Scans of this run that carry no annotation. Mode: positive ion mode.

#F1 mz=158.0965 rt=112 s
[55.935] 202
[56.965] 241
[57.034] 68
[76.933] 126
[88.968] 42
[94.943] 40
[97.008] 78
[97.991] 53
[106.992] 101
[107.950] 37
[115.964] 52
[117.960] 373
[125.003] 175
[128.951] 156
[135.945] 72
[135.970] 86
[146.962] 85
[158.097] 1000

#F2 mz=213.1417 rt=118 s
[84.960] 79
[88.076] 42
[90.903] 166
[129.048] 149
[130.958] 61
[131.027] 50
[131.930] 815
[141.000] 44
[145.043] 172
[148.969] 68
[149.940] 1000
[163.956] 43
[167.951] 46
[172.956] 319
[179.100] 52
[195.131] 122
[197.111] 58
[213.142] 542

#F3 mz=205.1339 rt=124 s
[72.938] 80
[110.060] 28
[113.964] 1000
[116.053] 91
[123.955] 175
[131.974] 316
[139.982] 23
[141.979] 47
[149.023] 22
[154.990] 237
[163.050] 20
[163.098] 31
[205.134] 791

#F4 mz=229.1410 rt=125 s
[89.939] 48
[91.909] 95
[211.126] 77
[229.141] 1000

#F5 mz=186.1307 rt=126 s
[61.011] 129
[62.929] 123
[75.026] 87
[79.021] 91
[81.070] 30
[84.960] 220
[88.022] 139
[93.037] 112
[95.016] 68
[98.987] 34
[103.956] 110
[116.052] 30
[121.966] 1000
[144.982] 441
[145.104] 35
[163.115] 191
[163.988] 72
[186.131] 61

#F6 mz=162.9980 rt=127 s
[80.931] 161
[80.945] 46
[82.014] 330
[98.942] 25
[98.956] 20
[100.024] 1000
[113.963] 21
[114.040] 23
[116.966] 86
[118.035] 298
[121.958] 768
[122.071] 35
[123.040] 276
[139.968] 99
[139.982] 278
[140.030] 135
[140.973] 74
[141.051] 104

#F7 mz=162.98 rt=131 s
[72.937] 21
[80.932] 187
[80.945] 37
[82.014] 207
[98.942] 51
[100.024] 751
[113.964] 43
[114.040] 35
[116.966] 46
[118.035] 223
[121.958] 1000
[122.071] 47
[123.040] 197
[139.968] 125
[139.982] 196
[140.030] 67
[140.973] 158
[141.051] 86

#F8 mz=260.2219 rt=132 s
[57.070] 40
[73.029] 89
[102.055] 211
[116.071] 621
[172.954] 13
[242.211] 23
[260.222] 1000

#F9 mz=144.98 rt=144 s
[62.929] 232
[103.956] 194
[121.966] 1000
[131.962] 32
[144.982] 127

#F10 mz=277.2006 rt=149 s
[57.070] 144
[59.050] 1000
[71.086] 24
[87.044] 130
[89.060] 51
[115.112] 44
[165.055] 21
[259.117] 25
[272.139] 21

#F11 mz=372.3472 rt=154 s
[55.055] 301
[57.070] 570
[69.070] 756
[71.086] 354
[81.070] 682
[83.086] 865
[89.060] 365
[95.086] 682
[97.101] 1000
[109.101] 333
[111.117] 581
[125.133] 193
[133.086] 231
[133.101] 258
[175.148] 133
[301.289] 237
[319.300] 433
[354.337] 297

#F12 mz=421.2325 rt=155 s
[146.982] 503
[203.044] 46
[221.055] 120
[321.143] 312
[421.234] 1000

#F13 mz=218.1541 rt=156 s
[57.070] 38
[94.900] 68
[113.963] 51
[128.951] 18
[135.926] 682
[136.051] 16
[136.963] 59
[153.937] 780
[154.937] 34
[154.974] 78
[171.947] 53
[176.080] 17
[176.093] 35
[176.953] 328
[177.114] 19
[177.991] 18
[218.154] 1000

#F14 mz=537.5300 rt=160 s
[89.060] 37
[102.067] 24
[281.295] 295
[282.278] 1000
[283.283] 88
[299.305] 248
[319.325] 23

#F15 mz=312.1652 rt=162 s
[57.070] 212
[69.070] 236
[71.086] 89
[73.029] 1000
[81.070] 104
[85.101] 53
[89.060] 659
[95.086] 270
[97.101] 74
[109.101] 272
[111.117] 59
[121.102] 75
[123.117] 81
[133.086] 261
[137.133] 57
[165.165] 67
[239.149] 387
[309.966] 58

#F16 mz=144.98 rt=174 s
[62.929] 219
[103.956] 159
[121.966] 1000
[131.962] 23
[144.982] 176

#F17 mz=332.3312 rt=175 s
[58.066] 180
[69.997] 17
[91.054] 493
[240.269] 287
[268.870] 24
[332.331] 1000

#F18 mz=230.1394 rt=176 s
[66.891] 65
[118.949] 207
[119.957] 101
[136.960] 124
[144.988] 78
[148.087] 295
[165.963] 272
[230.141] 1000

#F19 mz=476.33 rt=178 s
[57.070] 102
[89.060] 41
[104.094] 24
[137.966] 26
[235.052] 340
[291.114] 562
[347.177] 1000
[348.181] 56
[403.241] 435
[459.304] 95

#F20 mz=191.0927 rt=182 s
[107.061] 26
[108.056] 18
[109.040] 70
[121.076] 19
[122.964] 23
[146.071] 19
[148.087] 67
[149.071] 67
[149.083] 125
[150.066] 183
[150.076] 39
[150.092] 18
[150.103] 38
[151.062] 20
[151.086] 69
[173.083] 38
[174.066] 40
[191.093] 1000

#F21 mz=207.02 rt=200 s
[115.964] 1000
[116.972] 43
[129.980] 24
[133.975] 216
[156.991] 201
[165.991] 66
[184.002] 99
[207.018] 50

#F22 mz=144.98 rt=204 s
[62.929] 218
[103.956] 167
[121.966] 1000
[131.962] 26
[144.982] 158

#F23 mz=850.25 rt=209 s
[52.960] 65
[59.050] 453
[73.047] 455
[91.057] 483
[127.153] 71
[167.056] 161
[223.063] 124
[225.043] 171
[281.052] 115
[285.009] 432
[298.226] 88
[299.061] 621
[355.070] 1000
[359.028] 374
[371.101] 163
[375.702] 70
[429.088] 126
[691.863] 83

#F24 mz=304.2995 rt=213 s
[58.066] 164
[91.054] 460
[91.915] 11
[212.238] 258
[213.241] 11
[304.299] 1000

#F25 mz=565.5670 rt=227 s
[115.964] 33
[281.294] 272
[282.278] 1000
[283.284] 24
[299.305] 183
[309.326] 315
[310.309] 833
[311.314] 73
[327.336] 158
[565.567] 41

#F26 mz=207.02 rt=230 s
[115.964] 1000
[116.972] 49
[129.980] 23
[133.975] 212
[138.980] 20
[156.991] 187
[165.991] 70
[184.002] 99
[207.018] 40

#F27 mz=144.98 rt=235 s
[62.929] 219
[103.956] 187
[121.966] 1000
[131.962] 30
[144.982] 150

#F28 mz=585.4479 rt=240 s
[56.910] 51
[59.050] 60
[84.905] 53
[115.964] 134
[170.159] 68
[199.156] 66
[316.247] 64
[585.448] 1000

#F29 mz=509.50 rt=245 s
[85.987] 39
[117.960] 47
[226.216] 68
[253.263] 175
[254.247] 820
[255.250] 68
[271.274] 218
[281.295] 268
[282.279] 1000
[299.305] 97
[310.309] 183
[466.313] 46

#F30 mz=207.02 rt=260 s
[115.964] 1000
[116.972] 45
[129.980] 24
[133.975] 223
[138.980] 22
[156.991] 194
[165.991] 68
[184.001] 100
[207.018] 53

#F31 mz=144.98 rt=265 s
[62.930] 224
[103.956] 188
[121.966] 1000
[131.962] 31
[144.982] 154

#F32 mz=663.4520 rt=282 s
[56.963] 53
[57.070] 239
[59.050] 232
[115.964] 89
[187.074] 57
[327.078] 309
[383.139] 422
[439.204] 587
[495.265] 1000
[496.268] 99
[551.330] 541
[604.520] 72
[607.386] 137

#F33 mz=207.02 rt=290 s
[115.964] 1000
[116.972] 42
[129.980] 24
[133.975] 199
[156.991] 196
[165.991] 66
[184.002] 102
[207.018] 53

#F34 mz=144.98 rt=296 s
[62.929] 227
[103.956] 208
[121.966] 1000
[131.962] 35
[144.982] 146

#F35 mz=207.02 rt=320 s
[115.964] 1000
[116.972] 43
[129.980] 26
[133.975] 214
[156.991] 183
[165.991] 65
[184.002] 107
[207.017] 58

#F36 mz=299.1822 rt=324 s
[119.957] 131
[121.957] 329
[139.967] 74
[148.866] 69
[235.950] 104
[261.794] 71
[299.184] 1000

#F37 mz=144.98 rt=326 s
[62.929] 227
[103.956] 220
[121.966] 1000
[131.962] 34
[144.982] 134

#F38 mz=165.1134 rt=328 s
[83.061] 148
[84.045] 21
[107.060] 20
[123.079] 57
[123.092] 45
[124.051] 21
[124.087] 1000
[125.071] 23
[125.082] 49
[125.090] 32
[142.967] 55
[148.087] 103
[165.114] 190

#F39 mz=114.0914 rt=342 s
[57.034] 48
[58.066] 74
[68.050] 25
[69.045] 61
[69.070] 29
[70.029] 31
[70.065] 79
[72.045] 108
[72.081] 129
[74.060] 42
[79.054] 43
[81.057] 25
[83.061] 23
[86.060] 99
[86.097] 28
[96.045] 23
[96.081] 261
[114.091] 1000

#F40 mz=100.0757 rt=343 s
[55.055] 22
[56.050] 31
[57.045] 62
[58.066] 600
[59.061] 288
[60.045] 1000
[72.045] 42
[72.081] 54
[82.065] 225
[83.024] 66
[100.076] 887

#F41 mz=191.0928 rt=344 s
[107.060] 45
[108.056] 49
[109.040] 41
[121.076] 16
[122.071] 15
[125.071] 18
[148.087] 78
[149.071] 38
[149.082] 102
[149.107] 29
[150.066] 95
[150.078] 43
[150.103] 49
[151.087] 15
[163.098] 26
[173.082] 39
[174.066] 22
[191.093] 1000

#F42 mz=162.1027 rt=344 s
[80.050] 11
[94.065] 10
[96.045] 10
[119.060] 49
[120.056] 15
[121.040] 8
[121.076] 49
[122.071] 330
[122.084] 257
[123.087] 10
[134.071] 17
[135.055] 7
[135.066] 13
[135.092] 39
[136.087] 9
[145.076] 14
[146.071] 8
[162.103] 1000

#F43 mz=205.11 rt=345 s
[72.937] 77
[90.948] 27
[113.964] 1000
[123.055] 22
[127.979] 24
[131.974] 283
[154.990] 262
[162.102] 20
[163.086] 24
[163.098] 129
[164.081] 59
[164.093] 25
[177.114] 20
[205.107] 125

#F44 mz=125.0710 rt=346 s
[56.050] 11
[83.061] 24
[84.045] 374
[85.048] 9
[97.076] 10
[107.060] 7
[125.071] 1000

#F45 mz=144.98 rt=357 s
[62.929] 217
[103.956] 226
[121.966] 1000
[131.962] 41
[144.982] 117

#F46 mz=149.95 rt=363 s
[67.935] 57
[77.001] 63
[77.999] 274
[86.006] 237
[87.004] 1000
[94.012] 58
[96.009] 57
[98.014] 76
[105.963] 79
[107.960] 114
[109.022] 77
[109.076] 54
[109.959] 61
[110.020] 485
[111.968] 61
[113.964] 255
[131.974] 124
[140.951] 50

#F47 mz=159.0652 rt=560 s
[55.935] 190
[56.943] 168
[57.034] 97
[72.937] 816
[88.932] 86
[89.940] 67
[90.948] 429
[107.950] 70
[113.964] 1000
[117.959] 116
[125.961] 72
[128.951] 157
[130.966] 91
[131.974] 316
[141.959] 109
[146.961] 73
[148.977] 138
[154.990] 125

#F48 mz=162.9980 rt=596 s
[80.931] 124
[80.945] 222
[82.014] 271
[84.960] 264
[98.955] 43
[100.024] 834
[102.970] 27
[116.966] 316
[118.035] 251
[121.065] 45
[121.958] 591
[123.040] 166
[138.986] 27
[139.982] 1000
[140.030] 113
[140.972] 45
[140.983] 26
[141.051] 51

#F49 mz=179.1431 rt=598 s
[56.965] 1000
[97.991] 540
[113.964] 28
[116.002] 162
[139.018] 58
[155.975] 41
[179.143] 190

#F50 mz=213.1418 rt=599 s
[84.960] 74
[90.903] 127
[129.048] 136
[130.958] 61
[131.027] 41
[131.930] 689
[141.000] 45
[145.043] 193
[148.969] 57
[149.941] 1000
[163.956] 52
[167.951] 45
[171.985] 27
[172.957] 344
[179.100] 33
[195.132] 134
[197.111] 68
[213.142] 559

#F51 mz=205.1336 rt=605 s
[72.937] 81
[88.022] 24
[90.947] 25
[113.964] 1000
[116.053] 73
[123.955] 95
[131.974] 345
[140.983] 22
[141.978] 45
[154.990] 246
[163.099] 20
[164.082] 29
[205.134] 685

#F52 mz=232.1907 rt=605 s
[57.070] 13
[71.086] 15
[73.029] 78
[102.055] 181
[105.963] 29
[116.071] 606
[120.065] 17
[149.953] 21
[168.946] 13
[174.128] 16
[185.117] 13
[190.979] 14
[191.044] 16
[201.206] 14
[214.181] 25
[232.191] 1000

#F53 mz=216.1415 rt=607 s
[74.097] 26
[92.053] 142
[92.900] 172
[92.950] 30
[133.927] 677
[134.954] 31
[151.938] 1000
[152.939] 31
[152.964] 64
[157.026] 29
[165.954] 25
[169.948] 27
[174.103] 21
[174.954] 337
[176.147] 104
[198.185] 27
[216.142] 752

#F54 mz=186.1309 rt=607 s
[61.011] 133
[62.929] 113
[75.026] 77
[79.021] 113
[83.086] 30
[84.960] 165
[88.022] 126
[93.037] 90
[95.016] 65
[103.955] 103
[107.052] 31
[111.044] 42
[121.966] 1000
[144.982] 387
[145.104] 64
[163.003] 36
[163.115] 150
[186.130] 36

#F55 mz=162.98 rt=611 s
[80.931] 155
[80.945] 45
[82.014] 234
[98.942] 59
[100.024] 832
[113.964] 99
[116.966] 53
[118.035] 246
[121.958] 1000
[122.071] 45
[123.040] 213
[139.968] 146
[139.982] 159
[140.030] 105
[140.973] 236
[141.051] 84
[154.990] 41

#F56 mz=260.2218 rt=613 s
[57.070] 31
[71.086] 11
[73.029] 124
[102.055] 179
[116.071] 570
[172.942] 13
[242.211] 28
[260.222] 1000

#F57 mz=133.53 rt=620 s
[79.997] 61
[89.002] 1000
[90.001] 381
[91.001] 99
[96.010] 65
[97.008] 21
[98.007] 393
[99.006] 148
[100.006] 31
[101.011] 128
[102.010] 25
[110.017] 22
[112.018] 310
[113.017] 117
[114.017] 22
[117.959] 201
[118.967] 48
[119.957] 61

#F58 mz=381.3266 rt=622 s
[67.941] 24
[68.904] 23
[71.010] 22
[76.106] 23
[106.116] 29
[111.884] 26
[116.948] 35
[129.048] 202
[134.871] 27
[145.043] 168
[216.122] 29
[233.110] 31
[264.269] 239
[265.272] 136
[319.835] 34
[347.289] 35
[363.320] 62
[381.330] 1000

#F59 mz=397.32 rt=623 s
[238.874] 26
[256.884] 80
[350.873] 32
[379.314] 1000
[379.362] 36
[380.316] 153
[397.325] 290

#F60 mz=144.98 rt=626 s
[62.929] 222
[103.956] 189
[121.966] 1000
[131.962] 31
[144.982] 131

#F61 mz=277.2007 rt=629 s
[57.070] 178
[59.050] 1000
[87.044] 121
[115.112] 52
[117.091] 24
[165.055] 24
[173.154] 20

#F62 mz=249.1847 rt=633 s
[57.070] 186
[59.050] 17
[100.995] 19
[107.086] 18
[108.131] 16
[109.101] 31
[124.087] 27
[137.060] 88
[151.147] 23
[175.112] 24
[193.122] 583
[199.860] 20
[207.126] 24
[207.982] 29
[209.154] 171
[249.185] 1000

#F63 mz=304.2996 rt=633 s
[58.066] 178
[78.079] 20
[82.008] 21
[85.059] 24
[91.054] 499
[105.070] 21
[212.237] 286
[258.884] 35
[304.299] 1000

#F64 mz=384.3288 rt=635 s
[57.070] 13
[92.052] 117
[97.101] 16
[336.881] 17
[384.329] 1000

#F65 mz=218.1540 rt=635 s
[57.070] 33
[94.900] 12
[113.964] 13
[135.926] 163
[136.963] 11
[153.937] 191
[154.974] 19
[163.111] 6
[167.953] 6
[171.947] 12
[176.953] 69
[177.990] 8
[203.129] 28
[218.154] 1000

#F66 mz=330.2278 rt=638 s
[103.039] 54
[137.009] 79
[153.003] 246
[155.019] 176
[171.014] 1000
[178.035] 44
[185.028] 37
[194.030] 149
[221.102] 81
[223.119] 120
[239.113] 259
[246.133] 52
[262.129] 48
[266.872] 54
[284.883] 23
[307.211] 163

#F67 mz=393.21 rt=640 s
[52.996] 45
[71.086] 59
[87.044] 68
[89.060] 136
[393.208] 1000

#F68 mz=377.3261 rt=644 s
[50.909] 35
[57.070] 436
[71.086] 266
[72.065] 49
[85.101] 242
[89.060] 1000
[95.086] 52
[98.900] 50
[126.895] 50
[133.086] 462
[195.123] 410
[213.262] 56
[231.068] 55
[332.292] 227
[353.751] 66

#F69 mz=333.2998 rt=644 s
[57.070] 414
[58.066] 191
[59.050] 41
[63.942] 49
[71.086] 413
[85.101] 189
[89.060] 1000
[91.054] 482
[92.057] 45
[133.086] 80
[151.096] 324
[218.864] 53
[240.268] 262
[291.865] 61

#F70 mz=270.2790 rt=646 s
[57.070] 183
[71.086] 250
[109.101] 10
[118.993] 9
[158.154] 298
[159.157] 11
[222.059] 10
[270.279] 1000

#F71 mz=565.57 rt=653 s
[218.244] 59
[281.295] 318
[282.279] 920
[299.305] 187
[309.325] 284
[310.310] 1000
[327.336] 109
[385.673] 46

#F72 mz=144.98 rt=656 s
[62.929] 224
[103.956] 194
[121.966] 1000
[131.962] 30
[144.982] 154

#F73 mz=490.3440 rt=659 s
[51.078] 34
[51.977] 34
[115.965] 60
[182.206] 45
[197.855] 46
[235.052] 278
[291.113] 379
[347.178] 1000
[377.186] 47
[403.238] 479
[426.143] 62
[459.303] 245

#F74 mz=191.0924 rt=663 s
[107.061] 32
[108.056] 78
[108.081] 20
[109.040] 29
[148.087] 100
[149.071] 79
[149.083] 227
[149.108] 22
[150.067] 207
[150.077] 39
[150.103] 36
[151.087] 31
[151.805] 20
[163.087] 23
[164.082] 31
[173.083] 38
[174.068] 33
[191.093] 1000

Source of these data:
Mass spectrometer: Q Exactive
Study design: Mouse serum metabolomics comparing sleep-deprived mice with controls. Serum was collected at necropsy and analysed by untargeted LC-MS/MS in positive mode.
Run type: blank
Method: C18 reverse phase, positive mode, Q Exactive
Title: ONR Primary - plasma
Tags: sleep, GNPS, plasma, metabolomics
